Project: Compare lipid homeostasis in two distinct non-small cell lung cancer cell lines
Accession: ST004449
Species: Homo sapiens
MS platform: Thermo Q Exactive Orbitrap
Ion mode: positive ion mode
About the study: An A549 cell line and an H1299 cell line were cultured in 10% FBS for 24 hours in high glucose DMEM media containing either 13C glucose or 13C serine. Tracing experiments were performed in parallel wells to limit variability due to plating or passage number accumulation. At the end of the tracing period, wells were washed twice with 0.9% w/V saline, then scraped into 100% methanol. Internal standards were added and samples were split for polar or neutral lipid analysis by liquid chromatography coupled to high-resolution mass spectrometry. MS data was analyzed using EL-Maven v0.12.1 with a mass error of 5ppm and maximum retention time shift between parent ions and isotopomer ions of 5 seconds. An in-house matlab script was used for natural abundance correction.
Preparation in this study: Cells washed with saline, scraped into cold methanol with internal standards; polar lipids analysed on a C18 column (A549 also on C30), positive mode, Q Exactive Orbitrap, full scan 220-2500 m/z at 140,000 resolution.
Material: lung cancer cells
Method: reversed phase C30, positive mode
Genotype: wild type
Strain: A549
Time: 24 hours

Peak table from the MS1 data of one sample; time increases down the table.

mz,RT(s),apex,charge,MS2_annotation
834.6005,1094,6.0e6,1,PC 40:6; C48H84NO8P [M+H]+
837.6131,1094,3.0e6,1,
721.5848,1095,1.8e6,1,
718.5742,1096,7.2e6,1,PC O-32:1; C40H80NO7P [M+H]+
700.5276,1096,3.2e6,1,
761.6597,1096,2.8e6,-,
734.5692,1097,2.9e7,1,
737.5793,1097,2.0e7,1,
747.6132,1097,1.7e7,1,
745.6067,1097,1.6e7,-,
744.6037,1097,1.5e7,-,
743.5998,1097,1.3e7,-,
742.5968,1097,1.2e7,-,
731.6061,1097,1.0e7,1,
751.6266,1097,9.6e6,1,
755.6400,1097,7.4e6,1,
759.6534,1097,4.4e6,-,
746.6099,1098,1.5e7,-,
741.5927,1098,8.6e6,-,
740.5895,1098,8.0e6,-,
779.6481,1101,1.2e7,1,
1523.1718,1101,6.1e6,1,
1520.1614,1101,4.5e6,1,
792.5551,1101,3.7e6,1,
795.5650,1101,2.8e6,1,
738.5439,1101,1.4e6,-,
760.5853,1101,4.0e8,1,PC 34:1; C42H82NO8P [M+H]+
763.5948,1101,2.3e8,1,
771.6212,1101,9.0e7,1,
769.6148,1101,7.1e7,-,
770.6180,1101,7.0e7,-,
768.6116,1101,5.7e7,-,
775.6344,1101,5.3e7,1,
767.6079,1101,4.5e7,-,
783.6616,1101,5.9e6,1,
787.6745,1101,3.0e6,1,
1546.1701,1101,2.0e6,-,
1549.1846,1102,4.0e6,1,
1556.2125,1102,1.8e6,1,
786.6002,1103,1.1e8,1,C44H85NO8P+
782.5669,1103,1.8e6,1,
550.6281,1104,2.4e6,1,
1547.1748,1104,2.2e6,1,
789.6100,1105,1.1e8,1,
796.6344,1105,5.4e6,-,
797.6381,1106,7.6e6,1,
801.6500,1106,6.2e6,1,
795.6316,1106,6.0e6,-,
841.6328,1106,1.7e6,1,
805.6641,1106,1.6e6,1,
1575.2009,1106,1.3e6,1,
810.6005,1106,2.9e7,1,C46H84NO8P [M+H]+
750.5433,1106,5.8e6,1,
823.6441,1106,3.2e6,1,
729.5787,1106,2.3e6,-,
822.6412,1106,2.3e6,-,
820.6347,1106,2.2e6,-,
730.5791,1106,2.1e6,-,
819.6327,1106,2.1e6,-,
727.5712,1106,2.0e6,-,
728.5748,1106,1.6e6,-,
725.5615,1106,1.5e6,1,
827.6589,1106,1.4e6,1,
718.5384,1107,1.6e7,1,
813.6111,1107,1.3e7,1,
721.5483,1107,8.2e6,1,
753.5538,1107,2.9e6,1,
731.5811,1107,2.6e6,1,
821.6380,1107,2.6e6,-,
724.5583,1107,1.4e6,-,
726.5404,1109,2.8e6,1,
744.5542,1110,2.4e7,1,
747.5642,1110,2.1e7,1,
723.5551,1110,2.1e6,-,
836.6159,1111,3.5e6,-,
502.2926,1111,2.8e6,1,
505.3027,1111,1.5e6,1,
755.5920,1111,1.4e6,-,
812.6110,1112,8.2e6,-,
815.6220,1112,7.0e6,1,
817.6317,1112,3.2e6,1,
768.5539,1113,9.0e7,1,
771.5640,1113,2.2e7,1,
781.5972,1113,2.8e6,1,
779.5903,1113,2.8e6,-,
778.5856,1113,2.7e6,-,
738.5435,1113,2.3e6,1,
776.5801,1113,2.0e6,-,
777.5825,1113,2.0e6,-,
627.5347,1113,1.5e6,1,
1536.0969,1113,1.5e6,1,
780.5938,1114,2.3e6,-,
741.5534,1115,1.5e6,1,
560.4708,1119,2.2e6,1,
537.5353,1120,2.5e6,1,
670.6347,1121,5.1e6,1,
733.6219,1121,2.4e6,1,
625.5756,1121,2.1e6,1,
790.5594,1121,4.1e6,1,
793.5697,1121,1.7e6,-,
730.6821,1122,5.7e7,-,
752.5581,1122,3.2e6,1,
755.5673,1122,2.4e6,1,
1056.9648,1124,3.2e6,1,
726.5433,1125,4.8e6,1,
729.5530,1125,1.7e6,-,
732.6888,1126,7.7e6,-,
1011.9064,1126,5.0e6,1,
991.9376,1126,1.3e6,1,
776.5588,1127,7.9e6,1,
779.5690,1127,5.0e6,1,
758.2215,1128,4.5e6,1,
800.6167,1128,3.3e6,1,C45H87NO8P+
785.6374,1128,1.5e6,1,
751.5942,1128,1.4e6,1,
780.6206,1128,1.4e6,1,
774.6005,1130,1.0e7,1,
777.6105,1130,9.0e6,1,
803.6269,1130,2.8e6,1,
841.6411,1131,1.3e6,1,
794.5702,1132,2.0e6,1,C45H81NO8P+
728.6090,1132,1.3e6,-,
805.6344,1133,1.3e6,-,
744.5900,1133,1.4e7,1,
718.5744,1133,4.2e6,1,PC O-32:1; C40H80NO7P [M+H]+
770.5688,1133,2.6e6,1,C43H81NO8P+
735.5634,1133,1.7e6,1,
732.5514,1134,2.5e6,1,
702.5434,1136,2.6e7,1,
705.5529,1136,5.9e6,1,
713.5804,1136,1.6e6,1,
728.5592,1137,6.2e6,1,
794.6049,1137,3.7e6,1,PC O-38:5; C46H84NO7P [M+H]+
731.5704,1137,2.0e6,-,
711.5728,1137,1.5e6,1,
781.5845,1137,1.3e6,1,
786.7442,1139,1.9e6,1,
752.5585,1139,4.6e7,1,C43H79NO7P+
755.5684,1139,2.3e7,1,
720.5894,1139,3.4e6,1,PC O-32:0; C40H82NO7P [M+H]+
765.6021,1139,3.3e6,-,
767.6082,1139,2.4e6,-,
741.6875,1139,1.7e6,-,
753.6289,1139,1.4e6,-,
761.6559,1140,1.6e6,-,
731.6273,1140,1.4e6,1,
731.6852,1142,3.1e7,-,
749.6155,1142,9.3e6,1,
702.6484,1142,6.8e6,1,
723.6012,1142,3.4e6,1,
757.6419,1142,2.9e6,1,
762.6705,1142,1.7e6,1,
774.5428,1142,1.3e6,1,
754.6317,1142,1.3e6,-,
746.6067,1143,1.9e7,1,
772.6213,1143,5.5e6,-,PC O-36:2; C44H86NO7P [M+H]+
755.6352,1143,2.2e6,1,
838.6324,1144,1.7e6,-,
796.6210,1146,2.4e6,1,
796.5841,1146,1.9e6,1,C45H83NO8P+
773.5796,1148,1.3e6,-,
799.6315,1148,1.3e6,1,
770.5695,1149,9.2e6,1,
759.5906,1149,1.8e6,-,
697.3656,1150,2.5e6,1,
785.6498,1151,1.9e6,1,
686.6552,1154,2.5e7,1,
641.5977,1154,1.5e7,1,C42H77N2O2+
814.6319,1154,1.2e7,1,PC 38:2; C46H88NO8P [M+H]+
817.6417,1154,8.3e6,1,
621.6289,1154,7.0e6,1,C40H81N2O2+
762.5989,1154,6.9e6,-,PC 34:0; C42H84NO8P [M+H]+
658.6244,1154,6.2e6,1,
777.6504,1154,4.9e6,1,
771.6305,1154,3.5e6,-,
781.6641,1154,2.4e6,-,
783.6711,1154,2.3e6,-,
672.6396,1154,1.7e6,1,
765.6095,1155,9.0e6,1,
773.6360,1155,6.1e6,1,
770.6287,1155,2.3e6,-,
772.5815,1155,2.2e6,-,
700.6710,1155,1.9e6,-,
775.5955,1155,1.5e6,1,
785.6820,1155,1.5e6,1,
769.6227,1156,2.4e6,-,
778.5751,1156,1.6e6,1,
821.6562,1156,1.5e6,1,
782.6671,1156,1.3e6,-,
788.6162,1157,6.9e7,1,PC 36:1; C44H86NO8P [M+H]+
791.6260,1157,5.5e7,1,
801.6596,1157,1.3e7,1,
799.6535,1157,1.2e7,-,
800.6564,1157,1.0e7,-,
797.6472,1157,9.5e6,-,
798.6499,1157,9.5e6,-,
796.6446,1157,7.6e6,-,
805.6729,1157,6.4e6,1,
811.6666,1157,6.4e6,1,SM 42:3;O2; C47H91N2O6P [M+H]+
755.6011,1157,2.1e6,-,
746.5700,1158,3.6e7,1,
749.5793,1158,1.9e7,1,
759.6119,1158,3.4e6,1,
757.6084,1158,3.0e6,-,
758.6110,1158,3.0e6,-,
756.6046,1158,2.5e6,-,
809.6872,1158,1.5e6,1,
605.5497,1158,1.4e6,1,
754.5702,1159,3.0e6,1,C43H81NO7P+
832.2406,1161,2.6e6,1,
502.2927,1161,1.4e6,1,
505.3026,1161,1.3e6,1,
647.6447,1163,1.9e6,1,C42H83N2O2+
796.5874,1163,1.3e6,1,
712.6712,1164,6.0e6,1,
785.6518,1167,1.8e6,1,SM 40:2;O2; C45H89N2O6P [M+H]+
780.5901,1171,1.6e6,1,
783.6000,1171,1.4e6,1,
565.5666,1173,6.5e6,1,C36H73N2O2+
610.6244,1173,3.5e6,1,
754.5739,1173,2.4e6,1,C43H81NO7P+
799.6699,1177,2.4e6,1,SM 41:2;O2; C46H91N2O6P [M+H]+
985.9141,1180,2.2e6,1,
939.8490,1181,7.6e6,1,
919.8801,1181,2.1e6,1,
730.5754,1184,9.4e6,1,
733.5844,1184,3.1e6,1,
906.2595,1184,1.9e6,1,
814.7759,1184,1.8e6,1,
769.7179,1184,1.7e6,1,
780.5901,1186,2.4e6,1,C45H83NO7P+
772.6213,1187,2.1e6,1,
649.6605,1197,3.6e7,1,
694.7182,1197,5.6e6,1,
821.7109,1197,4.5e6,1,
825.7239,1197,3.7e6,-,
774.6364,1197,2.7e6,1,PC O-36:1; C44H88NO7P [M+H]+
863.6581,1197,1.3e6,1,
714.6869,1198,1.1e8,1,
686.6554,1198,3.2e7,1,
728.7023,1198,8.1e6,1,
700.6715,1198,7.3e6,1,
712.6712,1198,3.1e6,1,
669.6291,1198,7.3e7,1,
817.6976,1198,8.1e6,1,
835.6664,1198,3.3e6,1,C47H93N2NaO6P+
726.6846,1198,3.1e6,1,
829.7378,1198,1.5e6,1,
813.6843,1199,5.1e7,1,SM 42:2;O2; C47H93N2O6P [M+H]+
742.7184,1199,2.7e6,1,
725.3962,1199,2.6e6,1,
827.7309,1199,2.6e6,-,
826.7277,1199,2.0e6,-,
980.2785,1204,1.6e6,1,
939.8491,1206,1.3e7,1,
984.9104,1206,4.5e6,1,
795.6964,1206,1.6e6,1,
787.6688,1207,2.0e7,1,
919.8801,1207,2.8e6,1,
791.6822,1207,2.7e6,1,
797.7016,1207,1.8e6,1,
801.7150,1207,1.6e6,1,
809.6512,1207,1.3e6,1,
816.6477,1208,1.9e6,1,PC 38:1; C46H90NO8P [M+H]+
965.8653,1209,2.9e6,-,
1010.9228,1209,1.9e6,1,
966.8685,1211,2.2e6,-,
947.9117,1213,1.7e7,1,
967.8802,1214,6.7e7,1,
1012.9382,1214,4.1e7,1,
1026.9547,1214,3.2e6,1,
998.9231,1214,2.4e6,1,
992.9706,1214,1.4e6,1,
815.6983,1215,9.8e6,1,SM 42:1;O2; C47H95N2O6P [M+H]+
593.5980,1218,5.5e6,1,
638.6561,1218,2.7e6,1,
827.7003,1222,1.4e6,-,
1054.2975,1222,1.3e6,1,
789.6838,1224,4.1e6,1,SM 40:0;O2; C45H93N2O6P [M+H]+
831.6947,1229,3.3e6,1,
1266.1319,1230,2.4e7,1,
1311.1899,1230,1.1e7,1,
828.6934,1230,2.6e6,1,C48H93NO9 [M+H]+
810.6818,1230,2.3e6,1,HexCer 42:2;O2; C48H91NO8 [M+H]+
1246.1632,1231,4.9e6,1,
834.7111,1231,1.8e6,1,
801.6849,1232,4.9e6,1,
648.6285,1233,2.3e6,1,
630.6182,1234,1.5e6,1,
742.7182,1236,1.1e7,1,
697.6618,1236,6.8e6,1,
677.6921,1236,3.7e6,1,C44H89N2O2+
1129.3179,1239,1.4e6,1,
967.8802,1240,9.9e7,1,
1012.9382,1240,4.9e7,1,
947.9117,1240,2.0e7,1,
989.8621,1240,3.1e6,1,
998.9230,1240,2.6e6,1,
992.9701,1240,1.8e6,1,
1011.9177,1240,1.4e6,-,
1026.9547,1240,3.1e6,1,
841.7164,1244,2.6e6,1,SM 44:2;O2; C49H97N2O6P [M+H]+
1040.9698,1244,1.9e6,1,
753.4277,1244,1.5e6,1,
995.9117,1245,2.9e6,1,
815.7000,1251,4.3e7,1,SM 42:1;O2; C47H95N2O6P [M+H]+
819.7132,1251,7.3e6,1,
823.7265,1251,3.7e6,1,
829.7468,1251,3.5e6,1,
837.6817,1251,2.9e6,1,C47H95N2NaO6P+
825.7333,1252,4.3e6,1,
833.7608,1252,1.7e6,1,
895.6480,1255,1.6e6,-,
642.6026,1266,1.5e6,1,
671.6371,1266,1.5e6,1,
607.5659,1267,3.1e6,1,C39H75O4+
647.5584,1267,1.3e6,1,
1040.9696,1271,2.6e6,1,
995.9114,1272,4.8e6,1,
650.6433,1278,3.2e6,1,Cer 42:1;O2; C42H83NO3 [M+H]+
654.6584,1278,3.1e6,1,
634.6407,1278,2.2e6,1,
642.6675,1278,2.0e6,1,
668.7052,1278,1.7e6,1,
652.6514,1279,3.0e6,1,
662.6852,1279,2.7e6,1,
632.6340,1279,2.5e6,1,C42H82NO2+
660.6786,1279,2.4e6,1,
644.6742,1279,2.2e6,1,
666.6978,1279,2.2e6,1,
646.6811,1279,2.1e6,1,
658.6715,1279,2.0e6,1,
638.6545,1279,1.9e6,1,
648.6879,1279,1.7e6,1,
744.6570,1283,3.1e6,-,
699.5986,1284,6.1e6,1,
464.3733,1314,2.8e6,-,
923.8540,1317,2.2e6,1,
1250.1369,1321,3.5e6,1,
1295.1950,1321,1.7e6,1,
1548.3875,1327,1.6e6,1,
1250.1369,1341,2.8e6,1,
1295.1951,1341,1.4e6,1,
746.6768,1343,6.4e7,1,
931.9168,1348,2.8e6,1,
951.8853,1349,1.0e7,1,
996.9437,1349,7.6e6,1,
968.9129,1349,3.0e6,1,
923.7806,1350,1.8e6,1,
880.7174,1353,4.7e6,1,
908.7493,1353,4.1e6,1,
863.6913,1353,2.7e6,1,
897.7660,1353,1.4e6,1,
1250.1372,1359,5.6e6,1,
1295.1953,1359,2.4e6,1,
406.2797,1369,4.7e6,-,C20H40NO7+
979.8420,1384,2.3e6,1,
976.8313,1384,1.3e6,1,
951.8127,1385,6.1e6,1,
948.8017,1385,2.4e6,1,
953.8233,1386,4.0e6,1,
961.8511,1386,1.7e6,1,
950.8132,1387,2.0e6,-,
925.7963,1388,7.1e6,1,
922.7864,1388,3.7e6,1,
933.8237,1388,3.1e6,1,
937.8385,1388,2.4e6,1,
931.8166,1388,2.4e6,1,
939.8496,1388,2.0e6,1,
728.6609,1390,6.5e6,-,
700.6293,1390,5.8e6,-,
899.7811,1390,2.1e6,1,
909.8143,1390,1.6e6,1,
905.8006,1390,1.4e6,1,
908.8112,1390,1.3e6,-,
877.7973,1407,3.2e6,1,
979.8437,1407,1.3e6,1,
829.8005,1408,1.5e6,1,
879.8075,1409,2.6e6,1,
887.8337,1409,1.5e6,-,
855.7951,1409,1.3e6,-,
851.7811,1410,3.8e6,1,
863.8228,1410,2.1e6,1,
857.7992,1410,1.9e6,1,
889.8417,1410,1.3e6,-,
953.8276,1411,2.8e6,1,
859.8079,1411,2.6e6,1,
848.7707,1411,2.6e6,1,TG 50:2; C53H98O6 [M+NH4]+
856.7977,1411,1.4e6,-,
950.8173,1411,1.3e6,1,
833.7919,1412,1.9e6,1,
822.7546,1412,1.9e6,-,TG 48:1; C51H96O6 [M+NH4]+
831.7837,1412,1.5e6,1,
905.8247,1412,1.5e6,-,
876.7982,1412,1.4e6,-,
825.7661,1412,1.8e6,1,
903.8134,1412,1.6e6,1,
837.8058,1412,1.4e6,1,
885.8262,1413,1.3e6,1,
874.7862,1414,2.1e6,1,
